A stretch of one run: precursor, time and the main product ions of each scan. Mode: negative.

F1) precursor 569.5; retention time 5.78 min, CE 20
Product m/z | 283.2 | 284.3 | 337.1 | 345.2 | 365.0 | 366.0 | 379.0 | 384.9 | 386.0 | 406.0 | 424.9 | 505.1 | 509.3 | 509.9 | 529.9 | 549.9 | 569.2 | 569.9
I | 618 | 999 | 49 | 60 | 49 | 50 | 48 | 112 | 55 | 60 | 48 | 105 | 451 | 45 | 96 | 60 | 77 | 175

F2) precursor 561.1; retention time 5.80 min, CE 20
Product m/z | 307.0 | 317.0 | 327.0 | 329.0 | 337.0 | 350.9 | 357.0 | 377.0 | 393.0 | 396.9 | 436.9 | 440.9 | 457.0 | 460.9 | 520.9 | 525.2 | 540.9 | 561.0
I | 170 | 206 | 159 | 151 | 329 | 174 | 460 | 408 | 182 | 380 | 329 | 226 | 198 | 230 | 186 | 745 | 254 | 999

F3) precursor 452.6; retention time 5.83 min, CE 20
Product m/z | 309.0 | 323.0 | 327.0 | 329.0 | 345.0 | 349.0 | 353.0 | 364.9 | 367.0 | 368.9 | 373.0 | 389.0 | 393.0 | 406.2 | 407.2 | 412.9 | 432.9 | 452.9
I | 138 | 117 | 109 | 287 | 102 | 125 | 144 | 107 | 136 | 111 | 232 | 124 | 370 | 164 | 104 | 257 | 416 | 999

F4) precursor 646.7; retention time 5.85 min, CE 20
Product m/z | 373.0 | 376.9 | 383.0 | 417.0 | 422.9 | 442.9 | 461.0 | 462.9 | 473.2 | 474.2 | 503.0 | 526.9 | 546.9 | 586.9 | 606.9 | 626.9 | 629.0 | 646.9
I | 37 | 60 | 49 | 43 | 36 | 39 | 41 | 74 | 999 | 87 | 43 | 47 | 35 | 49 | 51 | 68 | 36 | 120

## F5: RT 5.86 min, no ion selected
Product m/z | 428.8 | 472.2 | 480.2 | 489.6 | 496.0 | 507.2 | 519.0 | 554.6 | 569.2 | 637.2 | 647.9 | 656.5 | 661.4
I | 288 | 999 | 305 | 119 | 356 | 169 | 372 | 660 | 186 | 254 | 152 | 34 | 322

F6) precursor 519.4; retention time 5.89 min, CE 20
Product m/z | 283.2 | 284.2 | 307.0 | 311.0 | 315.0 | 335.0 | 355.0 | 375.0 | 394.9 | 415.0 | 418.9 | 435.1 | 438.9 | 473.2 | 479.0 | 498.9 | 499.9 | 519.2
I | 99 | 164 | 143 | 114 | 244 | 198 | 251 | 162 | 135 | 137 | 160 | 141 | 112 | 729 | 127 | 129 | 103 | 999

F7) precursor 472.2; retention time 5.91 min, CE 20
Product m/z | 169.1 | 172.1 | 283.3 | 284.0 | 298.2 | 299.2 | 300.1 | 324.0 | 328.1 | 348.0 | 373.8 | 391.9 | 411.9 | 431.9 | 451.9 | 454.0 | 471.9 | 472.3
I | 64 | 184 | 999 | 71 | 81 | 83 | 103 | 66 | 242 | 154 | 66 | 110 | 125 | 88 | 206 | 64 | 416 | 399

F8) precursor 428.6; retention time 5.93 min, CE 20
Product m/z | 197.0 | 283.2 | 298.9 | 303.0 | 304.9 | 309.0 | 324.2 | 325.0 | 329.0 | 341.0 | 344.9 | 349.0 | 365.0 | 369.0 | 369.5 | 389.0 | 408.9 | 428.9
I | 70 | 83 | 62 | 102 | 232 | 102 | 113 | 162 | 108 | 132 | 62 | 200 | 87 | 287 | 66 | 325 | 410 | 999

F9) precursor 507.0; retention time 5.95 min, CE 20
Product m/z | 301.0 | 303.0 | 319.0 | 323.0 | 343.0 | 355.1 | 363.0 | 380.9 | 383.1 | 386.9 | 396.9 | 406.9 | 426.9 | 442.9 | 446.9 | 466.9 | 486.9 | 506.9
I | 137 | 137 | 128 | 135 | 208 | 108 | 190 | 127 | 143 | 168 | 112 | 188 | 260 | 107 | 221 | 420 | 283 | 999

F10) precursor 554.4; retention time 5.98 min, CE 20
Product m/z | 327.0 | 331.0 | 351.0 | 367.0 | 369.0 | 370.9 | 388.9 | 390.9 | 408.9 | 410.9 | 430.9 | 450.9 | 454.9 | 494.2 | 494.9 | 514.9 | 534.9 | 554.3
I | 310 | 281 | 431 | 344 | 310 | 614 | 293 | 982 | 482 | 528 | 534 | 327 | 333 | 270 | 614 | 270 | 551 | 999

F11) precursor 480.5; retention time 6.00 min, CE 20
Product m/z | 283.3 | 305.0 | 313.0 | 317.0 | 329.0 | 333.0 | 337.0 | 356.9 | 359.0 | 377.0 | 380.9 | 393.0 | 401.0 | 412.8 | 421.0 | 441.0 | 460.9 | 480.2
I | 999 | 51 | 38 | 117 | 44 | 32 | 89 | 89 | 35 | 58 | 80 | 33 | 80 | 92 | 112 | 71 | 111 | 146

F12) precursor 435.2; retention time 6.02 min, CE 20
Product m/z | 215.1 | 297.1 | 307.0 | 311.0 | 313.2 | 314.9 | 329.0 | 331.0 | 334.9 | 335.2 | 347.0 | 351.0 | 355.0 | 374.9 | 394.9 | 415.0 | 419.1 | 435.1
I | 42 | 56 | 33 | 105 | 33 | 57 | 99 | 99 | 48 | 42 | 41 | 47 | 134 | 104 | 160 | 258 | 54 | 999

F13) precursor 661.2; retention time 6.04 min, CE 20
Product m/z | 351.0 | 373.0 | 389.0 | 397.0 | 408.9 | 415.0 | 417.0 | 428.9 | 437.0 | 452.9 | 456.9 | 476.9 | 503.1 | 540.9 | 620.9 | 640.9 | 660.9 | 661.2
I | 455 | 488 | 511 | 699 | 599 | 566 | 422 | 511 | 588 | 455 | 522 | 999 | 511 | 422 | 533 | 733 | 821 | 855

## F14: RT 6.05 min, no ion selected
Product m/z | 406.7 | 420.6 | 427.8 | 454.0 | 472.6 | 480.2 | 490.7 | 496.5 | 508.3 | 518.5 | 568.3
I | 304 | 630 | 217 | 195 | 391 | 999 | 65 | 43 | 760 | 261 | 456

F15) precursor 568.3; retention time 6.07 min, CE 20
Product m/z | 283.3 | 283.7 | 340.9 | 508.3
I | 999 | 61 | 40 | 420

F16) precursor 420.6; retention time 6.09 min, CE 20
Product m/z | 227.1 | 291.1 | 299.0 | 301.0 | 313.0 | 317.0 | 321.0 | 333.0 | 337.1 | 341.0 | 352.8 | 356.9 | 359.1 | 360.9 | 381.0 | 400.9 | 402.9 | 420.9
I | 92 | 190 | 56 | 66 | 112 | 238 | 220 | 132 | 100 | 256 | 256 | 62 | 551 | 226 | 480 | 336 | 72 | 999

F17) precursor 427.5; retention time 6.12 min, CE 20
Product m/z | 169.0 | 171.0 | 180.4 | 209.1 | 211.3 | 229.1 | 256.1 | 302.2 | 323.3 | 336.0 | 339.3 | 367.0 | 381.2 | 383.2 | 386.9 | 387.9 | 407.9 | 427.2
I | 103 | 65 | 52 | 55 | 83 | 127 | 55 | 55 | 93 | 83 | 62 | 79 | 131 | 79 | 190 | 196 | 158 | 999

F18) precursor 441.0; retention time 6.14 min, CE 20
Product m/z | 297.1 | 303.2 | 305.1 | 315.0 | 317.0 | 321.0 | 321.2 | 333.0 | 337.0 | 341.0 | 353.0 | 361.0 | 373.0 | 376.9 | 380.9 | 400.9 | 420.9 | 441.0
I | 44 | 49 | 52 | 114 | 292 | 60 | 49 | 105 | 164 | 99 | 71 | 145 | 51 | 87 | 199 | 160 | 236 | 999

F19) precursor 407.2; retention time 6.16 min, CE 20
Product m/z | 255.1 | 274.9 | 283.0 | 301.0 | 303.0 | 307.0 | 310.9 | 319.0 | 323.0 | 327.0 | 338.9 | 343.0 | 347.0 | 367.0 | 370.9 | 386.9 | 388.9 | 406.9
I | 69 | 102 | 66 | 88 | 188 | 219 | 83 | 142 | 66 | 145 | 88 | 74 | 320 | 380 | 80 | 293 | 70 | 999

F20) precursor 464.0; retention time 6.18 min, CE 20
Product m/z | 140.0 | 183.0 | 187.0 | 196.1 | 207.0 | 231.1 | 256.1 | 267.3 | 300.0 | 316.0 | 320.0 | 340.0 | 356.0 | 360.0 | 403.1 | 418.2 | 424.0 | 464.2
I | 134 | 82 | 244 | 161 | 82 | 46 | 55 | 46 | 143 | 94 | 88 | 58 | 64 | 91 | 55 | 116 | 52 | 999

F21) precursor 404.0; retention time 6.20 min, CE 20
Product m/z | 145.1 | 240.1 | 268.2 | 300.0 | 303.9 | 316.0 | 317.9 | 320.0 | 320.3 | 324.1 | 335.9 | 340.3 | 344.0 | 360.2 | 363.9 | 384.0 | 403.9 | 404.2
I | 71 | 118 | 71 | 136 | 165 | 106 | 95 | 112 | 360 | 307 | 77 | 928 | 219 | 165 | 236 | 272 | 378 | 999

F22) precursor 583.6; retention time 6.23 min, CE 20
Product m/z | 253.2 | 309.0 | 312.4 | 360.0 | 379.9 | 380.1 | 395.9 | 399.9 | 415.0 | 418.0 | 419.9 | 439.9 | 503.9 | 515.9 | 543.9 | 564.0 | 583.3 | 583.9
I | 999 | 46 | 41 | 56 | 56 | 60 | 42 | 53 | 37 | 60 | 52 | 49 | 39 | 42 | 38 | 41 | 108 | 107

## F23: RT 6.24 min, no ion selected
Product m/z | 406.9 | 426.2 | 465.6 | 473.1 | 480.1 | 489.4 | 508.3 | 518.6 | 559.0 | 568.5 | 585.0 | 647.6 | 657.3
I | 184 | 57 | 115 | 230 | 999 | 57 | 333 | 80 | 184 | 184 | 103 | 103 | 34

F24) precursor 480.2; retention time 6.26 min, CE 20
Product m/z | 283.3 | 336.0 | 480.0 | 480.2
I | 999 | 32 | 40 | 174

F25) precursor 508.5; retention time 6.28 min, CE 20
Product m/z | 283.2 | 301.1 | 321.0 | 325.0 | 341.0 | 345.0 | 364.9 | 369.0 | 384.9 | 398.9 | 405.0 | 408.9 | 428.9 | 448.9 | 468.9 | 488.9 | 490.7 | 508.2
I | 999 | 127 | 135 | 181 | 111 | 155 | 144 | 127 | 181 | 105 | 153 | 170 | 275 | 193 | 193 | 226 | 154 | 130

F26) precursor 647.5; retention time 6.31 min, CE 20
Product m/z | 307.0 | 364.1 | 378.9 | 403.0 | 420.0 | 443.0 | 459.8 | 473.2 | 474.2 | 474.9 | 503.9 | 519.9 | 601.3 | 647.3 | 647.9
I | 43 | 53 | 38 | 39 | 44 | 39 | 40 | 438 | 999 | 45 | 39 | 40 | 44 | 75 | 112

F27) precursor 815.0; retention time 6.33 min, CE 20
Product m/z | 319.0 | 325.0 | 333.1 | 337.1 | 379.0 | 391.0 | 401.0 | 432.9 | 456.9 | 467.0 | 475.0 | 530.9 | 554.9 | 570.9 | 630.9 | 654.9 | 668.9 | 814.9
I | 787 | 394 | 363 | 409 | 424 | 379 | 545 | 515 | 363 | 363 | 363 | 469 | 515 | 545 | 590 | 454 | 454 | 999

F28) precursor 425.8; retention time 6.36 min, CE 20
Product m/z | 169.0 | 172.1 | 233.0 | 258.0 | 262.1 | 298.0 | 302.0 | 306.0 | 320.0 | 322.0 | 326.0 | 338.0 | 340.0 | 346.0 | 366.0 | 385.9 | 406.0 | 426.0
I | 52 | 96 | 62 | 75 | 60 | 66 | 191 | 111 | 63 | 139 | 90 | 90 | 76 | 231 | 339 | 267 | 225 | 999

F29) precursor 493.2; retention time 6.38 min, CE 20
Product m/z | 305.0 | 325.0 | 329.0 | 333.0 | 339.2 | 345.0 | 349.0 | 353.0 | 364.9 | 369.0 | 372.9 | 384.9 | 389.0 | 413.0 | 433.0 | 452.9 | 473.0 | 492.9
I | 233 | 153 | 414 | 168 | 168 | 163 | 304 | 148 | 201 | 422 | 269 | 183 | 153 | 266 | 356 | 407 | 510 | 999

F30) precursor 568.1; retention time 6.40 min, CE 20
Product m/z | 224.1 | 283.3 | 283.8 | 508.2 | 567.9
I | 35 | 999 | 33 | 486 | 30

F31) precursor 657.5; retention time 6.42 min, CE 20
Product m/z | 299.1 | 311.2 | 319.1 | 331.1 | 339.1 | 341.0 | 377.0 | 392.0 | 394.9 | 413.8 | 431.9 | 434.0 | 442.1 | 454.0 | 497.9 | 512.8 | 618.0 | 657.3
I | 471 | 258 | 281 | 258 | 561 | 270 | 236 | 449 | 303 | 494 | 270 | 236 | 999 | 427 | 281 | 270 | 314 | 864

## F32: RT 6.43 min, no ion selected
Product m/z | 451.2 | 480.3 | 499.6 | 508.1 | 568.7 | 669.6
I | 63 | 999 | 68 | 68 | 34 | 57

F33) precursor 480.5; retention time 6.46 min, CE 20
Product m/z | 283.2 | 480.2
I | 999 | 86

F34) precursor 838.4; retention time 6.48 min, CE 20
Product m/z | 343.0 | 357.0 | 358.0 | 361.9 | 369.0 | 377.9 | 426.9 | 434.9 | 437.0 | 479.0 | 481.0 | 506.0 | 549.1 | 552.1 | 590.9 | 615.0 | 633.8 | 838.3
I | 324 | 243 | 324 | 297 | 378 | 324 | 297 | 540 | 324 | 270 | 297 | 405 | 324 | 405 | 540 | 999 | 405 | 513

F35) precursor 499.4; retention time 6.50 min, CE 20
Product m/z | 283.2 | 311.2 | 315.0 | 319.0 | 325.2 | 326.2 | 329.0 | 335.0 | 341.2 | 355.0 | 357.1 | 370.2 | 375.0 | 399.0 | 419.0 | 439.0 | 453.1 | 499.0
I | 221 | 148 | 205 | 161 | 506 | 386 | 164 | 419 | 687 | 251 | 151 | 148 | 181 | 302 | 174 | 171 | 151 | 999

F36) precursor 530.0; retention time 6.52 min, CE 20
Product m/z | 328.6 | 346.0 | 355.4 | 366.0 | 370.0 | 385.9 | 389.9 | 403.9 | 410.0 | 430.0 | 444.0 | 449.9 | 466.1 | 469.9 | 489.9 | 509.9 | 530.0 | 530.2
I | 300 | 769 | 390 | 759 | 360 | 420 | 470 | 290 | 340 | 440 | 300 | 320 | 280 | 330 | 549 | 390 | 819 | 999

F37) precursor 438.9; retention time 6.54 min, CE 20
Product m/z | 299.0 | 311.0 | 315.0 | 319.0 | 331.0 | 335.1 | 339.0 | 353.0 | 355.0 | 359.0 | 371.2 | 375.0 | 379.0 | 398.9 | 418.9 | 421.0 | 438.9 | 439.3
I | 124 | 136 | 157 | 130 | 160 | 133 | 356 | 205 | 130 | 226 | 148 | 121 | 579 | 365 | 501 | 142 | 999 | 293

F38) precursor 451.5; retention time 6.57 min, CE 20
Product m/z | 172.1 | 231.2 | 233.2 | 259.1 | 279.2 | 305.0 | 307.0 | 311.2 | 324.1 | 328.0 | 348.1 | 387.3 | 389.3 | 391.9 | 405.2 | 411.9 | 432.0 | 451.2
I | 93 | 282 | 77 | 66 | 49 | 79 | 161 | 61 | 65 | 72 | 76 | 96 | 55 | 77 | 993 | 74 | 87 | 999

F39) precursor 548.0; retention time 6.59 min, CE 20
Product m/z | 172.1 | 320.0 | 344.0 | 364.0 | 384.0 | 404.0 | 467.9 | 501.3 | 502.2 | 502.8 | 527.9 | 547.9 | 548.2
I | 32 | 47 | 37 | 34 | 54 | 49 | 57 | 72 | 999 | 43 | 35 | 50 | 63

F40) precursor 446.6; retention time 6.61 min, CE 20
Product m/z | 166.0 | 303.0 | 305.0 | 317.0 | 322.9 | 327.1 | 343.0 | 346.9 | 359.1 | 363.0 | 367.0 | 387.0 | 401.0 | 406.9 | 427.0 | 446.2 | 446.4 | 446.9
I | 508 | 320 | 100 | 154 | 217 | 271 | 311 | 248 | 234 | 154 | 131 | 228 | 131 | 357 | 322 | 237 | 103 | 999

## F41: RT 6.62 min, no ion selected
Product m/z | 409.2 | 427.5 | 454.6 | 480.6 | 508.1 | 569.1 | 669.2
I | 516 | 419 | 193 | 999 | 193 | 483 | 129

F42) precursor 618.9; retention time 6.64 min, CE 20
Product m/z | 329.0 | 347.0 | 351.0 | 384.9 | 392.9 | 396.9 | 414.9 | 430.9 | 432.9 | 434.9 | 454.9 | 474.9 | 493.0 | 518.9 | 558.9 | 578.9 | 598.9 | 619.0
I | 260 | 414 | 449 | 284 | 248 | 266 | 544 | 497 | 266 | 686 | 556 | 272 | 254 | 556 | 585 | 301 | 497 | 999

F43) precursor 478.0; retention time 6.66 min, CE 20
Product m/z | 148.4 | 172.1 | 173.1 | 221.2 | 281.2 | 303.2 | 304.3 | 310.0 | 334.0 | 348.0 | 354.0 | 358.0 | 418.0 | 432.3 | 441.7 | 458.0 | 459.7 | 478.0
I | 167 | 230 | 167 | 119 | 186 | 193 | 186 | 160 | 330 | 256 | 152 | 149 | 364 | 163 | 178 | 286 | 186 | 999

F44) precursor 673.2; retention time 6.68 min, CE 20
Product m/z | 343.1 | 355.0 | 379.0 | 392.9 | 405.0 | 416.9 | 419.0 | 429.0 | 434.9 | 442.9 | 448.9 | 464.9 | 466.9 | 528.9 | 552.9 | 632.9 | 652.9 | 672.8
I | 440 | 428 | 500 | 666 | 416 | 523 | 583 | 523 | 500 | 464 | 523 | 428 | 654 | 571 | 476 | 559 | 654 | 999

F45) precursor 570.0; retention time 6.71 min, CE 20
Product m/z | 284.3 | 314.0 | 338.0 | 385.9 | 396.2 | 397.1 | 406.0 | 425.9 | 445.9 | 450.0 | 469.9 | 490.0 | 502.2 | 509.9 | 530.0 | 549.9 | 569.9 | 570.2
I | 245 | 341 | 281 | 580 | 688 | 999 | 557 | 269 | 317 | 257 | 269 | 287 | 269 | 861 | 287 | 431 | 927 | 999

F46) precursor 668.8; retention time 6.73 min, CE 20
Product m/z | 255.2 | 256.2 | 256.9 | 668.4
I | 999 | 687 | 49 | 660

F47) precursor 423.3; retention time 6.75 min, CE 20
Product m/z | 225.0 | 239.1 | 254.9 | 279.0 | 297.0 | 299.0 | 315.0 | 317.0 | 319.0 | 323.0 | 339.1 | 343.0 | 362.9 | 377.0 | 382.9 | 403.0 | 423.0 | 423.2
I | 91 | 109 | 545 | 436 | 218 | 109 | 73 | 182 | 726 | 527 | 182 | 236 | 254 | 109 | 490 | 618 | 581 | 999

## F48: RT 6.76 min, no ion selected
Product m/z | 409.2 | 434.0 | 479.8 | 489.2 | 509.2 | 695.5
I | 500 | 899 | 500 | 999 | 699 | 200

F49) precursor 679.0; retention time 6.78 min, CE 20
Product m/z | 303.3 | 414.9 | 434.9 | 453.0 | 454.9 | 474.9 | 494.9 | 514.9 | 532.9 | 534.9 | 538.9 | 558.9 | 578.9 | 598.9 | 618.9 | 658.9 | 678.9 | 679.3
I | 414 | 497 | 418 | 256 | 581 | 679 | 293 | 409 | 270 | 460 | 265 | 372 | 335 | 330 | 362 | 339 | 999 | 818

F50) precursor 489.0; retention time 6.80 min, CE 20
Product m/z | 283.1 | 299.0 | 303.0 | 305.0 | 313.3 | 325.0 | 345.0 | 361.0 | 364.9 | 374.8 | 380.9 | 388.9 | 408.9 | 428.9 | 448.9 | 468.9 | 488.9 | 489.3
I | 176 | 73 | 67 | 142 | 77 | 189 | 125 | 107 | 123 | 75 | 92 | 69 | 109 | 213 | 129 | 221 | 483 | 999

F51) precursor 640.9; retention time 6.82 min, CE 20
Product m/z | 343.1 | 367.0 | 373.0 | 376.9 | 403.2 | 408.9 | 417.0 | 456.9 | 476.9 | 494.9 | 520.9 | 532.9 | 541.0 | 600.9 | 620.9 | 621.2 | 640.9 | 641.3
I | 376 | 271 | 234 | 444 | 296 | 438 | 801 | 506 | 666 | 247 | 592 | 271 | 333 | 752 | 450 | 290 | 943 | 999

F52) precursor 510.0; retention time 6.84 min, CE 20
Product m/z | 300.3 | 342.0 | 366.0 | 390.2 | 391.2 | 392.2 | 404.2 | 406.0 | 409.9 | 449.9 | 510.2
I | 8 | 7 | 8 | 21 | 107 | 47 | 37 | 5 | 9 | 5 | 999

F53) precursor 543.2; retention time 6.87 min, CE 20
Product m/z | 303.2 | 313.0 | 315.2 | 319.0 | 331.0 | 339.0 | 343.0 | 352.9 | 355.2 | 359.0 | 378.9 | 399.0 | 423.0 | 437.0 | 443.0 | 482.9 | 502.9 | 543.0
I | 155 | 120 | 306 | 184 | 134 | 210 | 127 | 165 | 125 | 160 | 332 | 163 | 167 | 139 | 184 | 122 | 191 | 999

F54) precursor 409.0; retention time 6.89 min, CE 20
Product m/z | 221.1 | 265.1 | 285.0 | 301.0 | 303.0 | 305.0 | 309.0 | 313.3 | 320.9 | 323.0 | 325.0 | 329.0 | 340.9 | 349.0 | 368.9 | 389.0 | 408.9 | 409.2
I | 112 | 77 | 149 | 81 | 153 | 373 | 119 | 92 | 178 | 103 | 128 | 250 | 112 | 310 | 308 | 358 | 749 | 999

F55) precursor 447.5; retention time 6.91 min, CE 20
Product m/z | 134.1 | 209.1 | 245.1 | 249.2 | 287.1 | 303.1 | 317.0 | 323.0 | 341.2 | 359.0 | 401.2 | 403.1 | 407.0 | 413.2 | 426.9 | 427.9 | 429.2 | 447.2
I | 86 | 73 | 66 | 126 | 77 | 173 | 115 | 160 | 73 | 155 | 512 | 122 | 113 | 306 | 215 | 75 | 100 | 999

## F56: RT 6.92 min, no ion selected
Product m/z | 406.9 | 428.0 | 445.9 | 480.3
I | 666 | 296 | 999 | 888

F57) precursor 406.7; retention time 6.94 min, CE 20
Product m/z | 254.9 | 274.9 | 275.2 | 283.0 | 292.9 | 301.1 | 303.0 | 307.0 | 310.9 | 319.0 | 327.0 | 339.0 | 347.0 | 363.2 | 367.0 | 386.9 | 389.2 | 406.9
I | 166 | 195 | 130 | 126 | 382 | 130 | 146 | 345 | 361 | 394 | 325 | 134 | 557 | 122 | 577 | 361 | 171 | 999

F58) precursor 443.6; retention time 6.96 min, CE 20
Product m/z | 187.1 | 299.9 | 303.3 | 304.3 | 305.3 | 319.0 | 320.0 | 342.3 | 344.0 | 355.2 | 364.0 | 384.0 | 397.2 | 399.2 | 404.0 | 423.9 | 443.2 | 444.0
I | 86 | 78 | 152 | 120 | 152 | 187 | 124 | 132 | 109 | 190 | 183 | 210 | 202 | 291 | 272 | 97 | 606 | 999

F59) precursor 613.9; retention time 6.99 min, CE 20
Product m/z | 111.1 | 166.0 | 297.4 | 301.1 | 304.0 | 315.1 | 317.0 | 337.0 | 388.0 | 389.9 | 489.9 | 509.9 | 513.9 | 534.1 | 553.9 | 593.9 | 613.9 | 614.3
I | 163 | 140 | 140 | 205 | 140 | 182 | 649 | 140 | 163 | 163 | 149 | 149 | 271 | 168 | 322 | 140 | 719 | 999

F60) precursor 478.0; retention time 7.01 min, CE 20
Product m/z | 137.1 | 155.0 | 156.0 | 166.0 | 172.1 | 173.1 | 174.0 | 303.2 | 304.2 | 304.7 | 350.1 | 357.9 | 378.3 | 417.9 | 432.2 | 457.9 | 478.2
I | 34 | 183 | 86 | 43 | 141 | 94 | 44 | 451 | 999 | 55 | 61 | 52 | 38 | 35 | 95 | 69 | 230

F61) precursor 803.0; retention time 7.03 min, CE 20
Product m/z | 351.0 | 407.0 | 413.1 | 447.0 | 465.0 | 476.9 | 511.0 | 518.9 | 583.1 | 595.0 | 619.0 | 656.9 | 663.1 | 678.9 | 697.0 | 702.9 | 802.9 | 803.2
I | 295 | 311 | 360 | 557 | 344 | 311 | 393 | 655 | 426 | 999 | 786 | 491 | 540 | 410 | 311 | 475 | 770 | 557

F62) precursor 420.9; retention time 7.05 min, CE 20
Product m/z | 265.0 | 277.2 | 301.0 | 301.2 | 307.2 | 309.2 | 311.2 | 315.0 | 317.0 | 333.0 | 341.0 | 361.0 | 375.2 | 377.2 | 381.0 | 400.9 | 420.9 | 421.2
I | 94 | 128 | 87 | 83 | 177 | 85 | 305 | 87 | 126 | 118 | 399 | 346 | 173 | 83 | 242 | 167 | 405 | 999

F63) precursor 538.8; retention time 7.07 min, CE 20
Product m/z | 303.2 | 315.0 | 317.1 | 331.0 | 335.0 | 355.0 | 371.1 | 374.9 | 392.9 | 394.9 | 399.0 | 434.9 | 438.9 | 458.9 | 478.9 | 498.9 | 518.9 | 538.9
I | 225 | 193 | 133 | 168 | 190 | 141 | 171 | 195 | 163 | 133 | 141 | 152 | 301 | 244 | 290 | 274 | 247 | 999

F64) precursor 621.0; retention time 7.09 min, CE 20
Product m/z | 303.2 | 369.0 | 389.0 | 397.0 | 399.0 | 417.0 | 436.9 | 456.9 | 460.9 | 500.9 | 520.9 | 541.0 | 560.9 | 575.3 | 581.0 | 600.9 | 620.9 | 621.3
I | 634 | 274 | 258 | 404 | 278 | 369 | 476 | 317 | 270 | 305 | 313 | 468 | 500 | 234 | 440 | 602 | 999 | 385

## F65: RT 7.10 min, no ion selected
Product m/z | 420.8 | 427.6 | 454.9 | 480.4 | 490.5 | 499.1 | 543.8
I | 444 | 555 | 943 | 333 | 111 | 999 | 389

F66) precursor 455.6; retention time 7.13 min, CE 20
Product m/z | 223.1 | 232.2 | 281.0 | 303.2 | 331.0 | 356.0 | 367.2 | 371.2 | 373.3 | 375.0 | 375.9 | 395.9 | 409.2 | 411.2 | 415.9 | 437.9 | 455.2 | 455.6
I | 232 | 116 | 116 | 555 | 150 | 135 | 130 | 150 | 130 | 159 | 449 | 217 | 280 | 227 | 130 | 130 | 999 | 116

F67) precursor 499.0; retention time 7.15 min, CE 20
Product m/z | 245.1 | 299.0 | 307.0 | 313.2 | 313.6 | 315.0 | 323.1 | 355.0 | 359.0 | 371.0 | 373.0 | 394.9 | 411.2 | 438.9 | 458.9 | 479.0 | 498.9 | 499.2
I | 266 | 113 | 101 | 808 | 155 | 130 | 119 | 140 | 115 | 124 | 222 | 121 | 159 | 140 | 168 | 153 | 350 | 999

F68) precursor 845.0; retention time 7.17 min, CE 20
Product m/z | 303.2 | 319.1 | 456.9 | 466.9 | 478.9 | 491.0 | 517.0 | 526.9 | 555.0 | 560.9 | 572.9 | 619.0 | 639.0 | 660.9 | 699.0 | 745.0 | 784.8 | 824.9
I | 755 | 634 | 585 | 585 | 560 | 901 | 707 | 975 | 634 | 609 | 682 | 731 | 779 | 731 | 707 | 682 | 755 | 999

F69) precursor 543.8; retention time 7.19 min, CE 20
Product m/z | 303.2 | 310.1 | 312.0 | 358.0 | 360.1 | 362.0 | 376.0 | 377.9 | 380.0 | 397.9 | 407.9 | 419.9 | 443.9 | 464.0 | 483.9 | 503.9 | 523.9 | 544.0
I | 168 | 119 | 125 | 142 | 181 | 119 | 109 | 109 | 178 | 122 | 119 | 257 | 148 | 148 | 201 | 287 | 481 | 999

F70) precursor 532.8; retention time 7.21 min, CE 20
Product m/z | 303.0 | 305.0 | 309.0 | 327.0 | 329.1 | 331.8 | 341.0 | 349.0 | 369.0 | 389.0 | 392.9 | 408.9 | 432.9 | 453.0 | 472.9 | 492.9 | 512.9 | 532.9
I | 159 | 151 | 271 | 170 | 446 | 183 | 151 | 287 | 330 | 300 | 218 | 330 | 300 | 213 | 178 | 353 | 353 | 999

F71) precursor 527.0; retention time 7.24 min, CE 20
Product m/z | 303.1 | 315.8 | 323.0 | 335.0 | 341.0 | 343.0 | 357.0 | 363.0 | 379.0 | 383.0 | 407.0 | 426.9 | 446.9 | 466.9 | 481.1 | 486.9 | 506.9 | 527.0
I | 268 | 135 | 301 | 142 | 159 | 180 | 192 | 173 | 154 | 286 | 187 | 263 | 251 | 244 | 135 | 251 | 452 | 999

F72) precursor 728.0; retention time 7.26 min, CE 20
Product m/z | 303.3 | 304.3 | 345.0 | 404.7 | 414.0 | 464.0 | 503.9 | 543.9 | 547.9 | 581.9 | 583.9 | 607.9 | 647.9 | 667.9 | 687.9 | 707.9 | 727.9 | 728.3
I | 663 | 415 | 366 | 326 | 376 | 346 | 297 | 455 | 287 | 287 | 336 | 307 | 465 | 435 | 574 | 326 | 999 | 336

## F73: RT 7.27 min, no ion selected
Product m/z | 407.2 | 426.6 | 454.6 | 472.5 | 489.1 | 645.5 | 661.1
I | 182 | 227 | 999 | 182 | 272 | 545 | 318

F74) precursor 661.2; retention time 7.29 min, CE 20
Product m/z | 303.2 | 303.7 | 376.9 | 392.9 | 395.0 | 397.0 | 408.9 | 411.0 | 416.9 | 437.0 | 459.0 | 476.9 | 496.9 | 560.9 | 580.9 | 641.0 | 660.9 | 661.3
I | 999 | 67 | 48 | 51 | 64 | 65 | 53 | 50 | 108 | 87 | 44 | 49 | 71 | 65 | 82 | 98 | 159 | 445

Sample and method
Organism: Mus musculus
Instrument: ABI Sciex 5500 QTrap
Preparation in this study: Lens homogenized in PBS, chloroform/methanol extraction with NaCl phase separation, dried organic phase reconstituted in chloroform/methanol; reversed-phase C18 LC, negative mode on ABI Sciex 5500 QTrap (EMS with IDA, precursor scans).
Study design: Lipidomics of mouse embryonic lenses at E18.5 comparing Gpx4 knockout with wild type to test how GPX4 loss affects phospholipids and oxidized phospholipids. Four pooled lens samples per genotype were each acquired with three scan types.
Run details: material: embryonic eye lens; time: embryonic day 18.5; method: precursor scan 283, negative mode, C18; genotype: Gpx4 knockout
Title: Deficiency in glutathione peroxidase 4 (GPX4) results in abnormal lens development and newborn cataract
